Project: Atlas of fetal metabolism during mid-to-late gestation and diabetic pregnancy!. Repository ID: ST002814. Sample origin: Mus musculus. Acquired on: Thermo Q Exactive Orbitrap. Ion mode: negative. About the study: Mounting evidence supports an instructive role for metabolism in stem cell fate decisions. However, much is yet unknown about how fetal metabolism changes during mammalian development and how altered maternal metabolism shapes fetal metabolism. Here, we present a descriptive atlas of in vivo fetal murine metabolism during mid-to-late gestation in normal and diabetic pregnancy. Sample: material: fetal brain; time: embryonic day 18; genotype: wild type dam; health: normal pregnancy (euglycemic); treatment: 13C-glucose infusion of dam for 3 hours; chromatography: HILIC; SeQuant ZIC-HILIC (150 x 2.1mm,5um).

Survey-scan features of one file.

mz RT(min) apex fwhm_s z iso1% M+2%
333.0096 6.00 3.4e4 19 - - -
114.0176 6.00 3.2e4 35 - - -
238.0050 6.00 2.9e4 16 - - -
602.2370 6.00 2.9e4 19 - - -
332.1326 6.00 2.9e4 16 - - -
217.1170 6.00 2.7e4 16 - - -
178.0525 6.00 2.4e4 16 - - -
369.0956 6.00 2.4e4 16 - - -
184.9504 6.00 2.3e4 108 - - -
370.0660 6.00 2.3e4 16 - - -
277.0840 6.00 2.3e4 19 - - -
135.0202 6.00 2.2e4 25 - - -
258.0126 6.00 2.2e4 19 - - -
377.1530 6.00 2.1e4 32 - - -
427.0826 6.00 2.1e4 13 - - -
308.0550 6.00 2.1e4 45 - - -
220.0804 6.00 2.0e4 54 - - -
115.0510 6.00 1.8e4 16 - - -
369.1080 6.00 1.7e4 25 - - -
232.0917 6.00 1.6e4 28 - - -
236.0220 6.00 1.5e4 16 - - -
172.0957 6.00 1.0e4 48 - - -
295.0817 6.05 1.7e5 19 1 20 -
239.0015 6.05 1.0e5 19 - - -
308.9926 6.05 1.0e5 22 - - -
252.0638 6.05 9.8e4 28 1 24 15
316.9782 6.05 8.7e4 19 - - -
159.0752 6.05 6.2e4 25 - - -
182.9945 6.05 5.9e4 35 - - -
114.0404 6.05 5.2e4 22 - - -
167.0109 6.05 4.6e4 22 - - -
180.0377 6.05 4.5e4 22 - - -
294.0854 6.05 3.7e4 19 - - -
180.0727 6.05 3.6e4 19 - - -
279.0505 6.05 3.5e4 32 - - -
351.0714 6.05 3.4e4 19 - - -
183.0275 6.05 3.3e4 41 - - -
333.9925 6.05 3.1e4 19 - - -
331.0679 6.05 3.1e4 22 - - -
378.1012 6.05 2.9e4 25 - - -
253.0291 6.05 2.8e4 51 - - -
290.0857 6.05 2.7e4 25 - - -
324.0545 6.05 2.6e4 41 - - -
255.0328 6.05 2.5e4 16 - - -
180.0711 6.05 2.3e4 16 - - -
315.9818 6.05 2.1e4 16 - - -
152.5324 6.05 2.1e4 25 - - -
283.0659 6.05 1.9e4 13 - - -
382.0314 6.05 1.7e4 29 - - -
154.0600 6.05 1.6e4 48 - - -
181.0607 6.05 1.5e4 29 - - -
162.0386 6.05 1.5e4 38 - - -
164.0365 6.10 1.3e5 22 - - -
211.0372 6.10 8.5e4 25 - - -
273.0264 6.10 8.5e4 19 - - -
135.0462 6.10 5.6e4 28 - - -
326.0701 6.10 5.5e4 31 - - -
135.0331 6.10 5.1e4 31 - - -
135.0319 6.10 3.8e4 31 - - -
330.0643 6.10 2.4e4 19 - - -
356.1170 6.10 2.2e4 22 - - -
160.0229 6.10 1.8e4 25 - - -
310.0471 6.10 1.6e4 19 - - -
269.2101 6.10 1.2e4 57 - - -
341.1688 6.15 1.6e5 18 1 17 -
245.1121 6.15 6.6e4 25 - - -
141.0647 6.15 6.5e4 25 - - -
363.1508 6.15 5.5e4 18 - - -
135.0225 6.15 4.7e4 22 - - -
159.0388 6.15 4.3e4 19 - - -
175.0704 6.15 2.7e4 28 - - -
184.9880 6.15 2.6e4 38 - - -
339.1891 6.15 2.5e4 12 - - -
356.0626 6.15 2.4e4 16 - - -
552.2548 6.15 2.3e4 12 - - -
326.0595 6.15 1.6e4 12 - - -
411.1374 6.15 1.3e4 18 - - -
362.0999 6.21 3.7e4 18 - - -
120.0645 6.21 3.3e4 19 - - -
238.0483 6.21 3.1e4 28 - - -
290.0590 6.21 3.0e4 15 - - -
193.0333 6.21 2.2e4 15 - - -
144.0644 6.21 2.1e4 99 - - -
160.0593 6.21 1.7e4 19 - - -
479.0748 6.21 1.6e4 12 - - -
133.0121 6.26 1.2e5 25 - - -
309.0438 6.26 9.4e4 28 - - -
103.0017 6.26 9.1e4 32 - - -
365.1171 6.26 7.9e4 16 - - -
182.9703 6.26 6.9e4 108 - - -
185.0045 6.26 6.6e4 19 - - -
327.1568 6.26 6.3e4 22 - - -
99.0431 6.26 6.0e4 25 - - -
347.1070 6.26 5.5e4 12 - - -
152.9935 6.26 5.1e4 22 - - -
195.0727 6.26 4.2e4 16 - - -
160.0956 6.26 3.9e4 22 - - -
347.0553 6.26 2.5e4 12 - - -
325.0385 6.26 2.4e4 31 - - -
161.0547 6.26 2.2e4 22 - - -
204.0857 6.26 2.0e4 16 - - -
286.9976 6.26 1.7e4 15 - - -
156.9409 6.26 1.7e4 12 - - -
134.9590 6.26 1.4e4 19 - - -
345.0645 6.26 1.2e4 19 - - -
155.1056 6.26 1.2e4 35 - - -
383.1106 6.31 1.3e5 19 1 18 -
220.1168 6.31 9.8e4 22 - - -
73.0276 6.31 8.9e4 31 - - -
141.0147 6.31 8.8e4 22 - - -
158.1164 6.31 6.9e4 22 - - -
154.0156 6.31 5.4e4 19 - - -
135.0429 6.31 4.5e4 38 - - -
355.0491 6.31 4.3e4 19 - - -
262.1276 6.31 4.1e4 16 - - -
345.1008 6.31 3.8e4 16 - - -
224.9970 6.31 2.8e4 16 - - -
206.1009 6.31 2.3e4 16 - - -
209.0642 6.31 2.3e4 16 - - -
225.0360 6.31 2.3e4 12 - - -
144.1008 6.31 2.1e4 16 - - -
290.0666 6.31 2.0e4 12 - - -
178.1064 6.31 2.0e4 12 - - -
160.9472 6.31 1.6e4 15 - - -
191.0541 6.31 1.5e4 16 - - -
152.9784 6.31 1.3e4 60 - - -
94.9817 6.31 1.2e4 22 - - -
303.0558 6.36 9.9e4 19 - - -
335.0470 6.36 7.6e4 19 - - -
174.0385 6.36 6.3e4 41 - - -
315.0906 6.36 5.6e4 13 - - -
267.0230 6.36 5.1e4 16 - - -
437.0665 6.36 4.7e4 19 - - -
197.0200 6.36 3.3e4 19 - - -
168.0160 6.36 1.8e4 16 - - -
157.0096 6.36 1.8e4 28 - - -
188.9372 6.36 1.6e4 19 - - -
240.0491 6.36 1.5e4 13 - - -
178.8130 6.36 1.5e4 13 - - -
236.1715 6.36 1.5e4 32 - - -
142.9150 6.42 7.2e4 19 - - -
323.0763 6.42 4.4e4 19 - - -
456.1272 6.42 2.0e4 16 - - -
283.0276 6.42 1.9e4 26 - - -
178.0698 6.42 1.8e4 22 - - -
196.0723 6.47 1.5e5 16 - - -
78.9170 6.47 1.4e5 29 - - -
307.0646 6.47 1.4e5 32 1 15 -
359.0451 6.47 1.1e5 25 - - -
258.9802 6.47 9.6e4 22 - - -
260.9781 6.47 9.5e4 22 - - -
257.0757 6.47 9.0e4 22 - - -
140.9171 6.47 7.6e4 19 - - -
252.9333 6.47 7.2e4 19 - - -
269.9597 6.47 6.7e4 26 - - -
146.0800 6.47 6.6e4 19 - - -
271.9578 6.47 6.2e4 26 - - -
254.9311 6.47 5.8e4 29 - - -
198.0693 6.47 5.1e4 16 - - -
377.0556 6.47 4.0e4 22 - - -
256.0572 6.47 2.7e4 16 - - -
246.9450 6.47 2.1e4 13 - - -
333.0662 6.47 2.1e4 13 - - -
284.1230 6.47 1.6e4 28 - - -
221.0505 6.52 1.0e5 32 - - -
254.8798 6.52 7.9e4 22 - - -
252.8819 6.52 7.0e4 26 - - -
182.9553 6.52 6.0e4 29 - - -
224.0106 6.52 5.0e4 22 - - -
302.9993 6.52 4.4e4 16 - - -
206.7869 6.52 4.1e4 13 - - -
282.1171 6.52 4.1e4 29 - - -
272.0522 6.52 4.0e4 23 - - -
125.0335 6.52 3.3e4 22 - - -
223.0478 6.52 3.1e4 19 - - -
219.0346 6.52 2.7e4 16 - - -
220.0376 6.52 2.4e4 13 - - -
204.7895 6.52 2.3e4 13 - - -
211.0813 6.52 2.1e4 22 - - -
192.9861 6.52 2.1e4 13 - - -
136.8753 6.52 2.1e4 13 - - -
252.0525 6.52 2.0e4 13 - - -
288.9543 6.52 1.6e4 13 - - -
266.9982 6.52 1.4e4 13 - - -
361.0044 6.52 1.4e4 19 - - -
112.9972 6.52 1.1e4 22 - - -
92.9260 6.58 1.4e5 19 - - -
293.0523 6.58 1.1e5 22 - - -
94.9231 6.58 1.1e5 19 - - -
218.0408 6.58 7.2e4 26 - - -
132.8657 6.58 6.3e4 38 - - -
196.0627 6.58 5.2e4 26 - - -
239.1127 6.58 5.0e4 19 - - -
312.9058 6.58 4.7e4 19 - - -
306.0102 6.58 4.6e4 19 - - -
330.9161 6.58 4.4e4 19 - - -
165.0319 6.58 4.0e4 22 - - -
96.9574 6.58 3.9e4 22 - - -
134.8629 6.58 3.8e4 38 - - -
170.8312 6.58 3.1e4 19 - - -
